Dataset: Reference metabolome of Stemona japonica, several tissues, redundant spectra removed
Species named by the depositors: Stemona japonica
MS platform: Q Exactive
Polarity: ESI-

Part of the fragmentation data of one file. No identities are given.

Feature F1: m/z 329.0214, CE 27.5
{59.0138 = 373, 61.9883 = 72, 143.0199 = 49, 159.0150 = 539, 185.0117 = 53, 186.0075 = 57, 186.9855 = 108, 187.0098 = 999, 188.0071 = 85, 201.0254 = 142}

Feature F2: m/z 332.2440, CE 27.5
{55.7996 = 227, 57.0014 = 242, 57.4852 = 262, 59.0137 = 588, 69.6746 = 999, 72.4188 = 244, 79.8557 = 243, 80.4170 = 233, 97.3183 = 226, 98.2193 = 536, 101.5687 = 238, 138.2605 = 241}

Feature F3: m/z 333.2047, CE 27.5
{71.0137 = 101, 165.0169 = 62, 222.0872 = 999, 223.0915 = 50, 333.2048 = 222}

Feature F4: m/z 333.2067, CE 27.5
{69.0592 = 18, 333.2069 = 999}

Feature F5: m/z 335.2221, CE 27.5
{335.2224 = 999}

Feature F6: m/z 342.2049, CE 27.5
{59.0140 = 31, 61.9883 = 30, 70.9986 = 34, 71.0023 = 32, 120.8877 = 28, 251.7721 = 32, 277.2178 = 38, 342.2047 = 999}

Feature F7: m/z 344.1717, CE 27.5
{56.1663 = 377, 69.8759 = 999, 70.1331 = 328, 92.2169 = 299, 127.2839 = 352, 163.6179 = 371, 301.1648 = 719}

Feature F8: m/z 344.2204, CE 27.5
{179.8448 = 137, 181.8492 = 118, 229.2323 = 147, 344.2209 = 999}

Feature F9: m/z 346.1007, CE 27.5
{61.9884 = 39, 99.9258 = 715, 100.9260 = 49, 100.9335 = 48, 115.9206 = 113, 116.9286 = 84, 118.8998 = 521, 119.9078 = 61, 134.8944 = 53, 135.9025 = 226, 169.9677 = 31, 245.2676 = 29, 265.2176 = 167, 310.1238 = 233, 346.1005 = 999}

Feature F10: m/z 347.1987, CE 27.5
{59.0138 = 360, 61.9882 = 999, 107.9430 = 313, 311.2219 = 993}

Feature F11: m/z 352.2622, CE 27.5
{78.9590 = 695, 96.9694 = 59, 152.9174 = 47, 152.9958 = 999, 191.0562 = 258, 199.1704 = 40}

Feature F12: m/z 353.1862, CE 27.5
{59.0136 = 44, 61.9884 = 99, 75.0086 = 41, 85.0295 = 64, 191.0561 = 891, 194.9567 = 46, 195.1387 = 131, 277.2179 = 97, 295.2277 = 392, 296.2307 = 39, 353.1861 = 999}
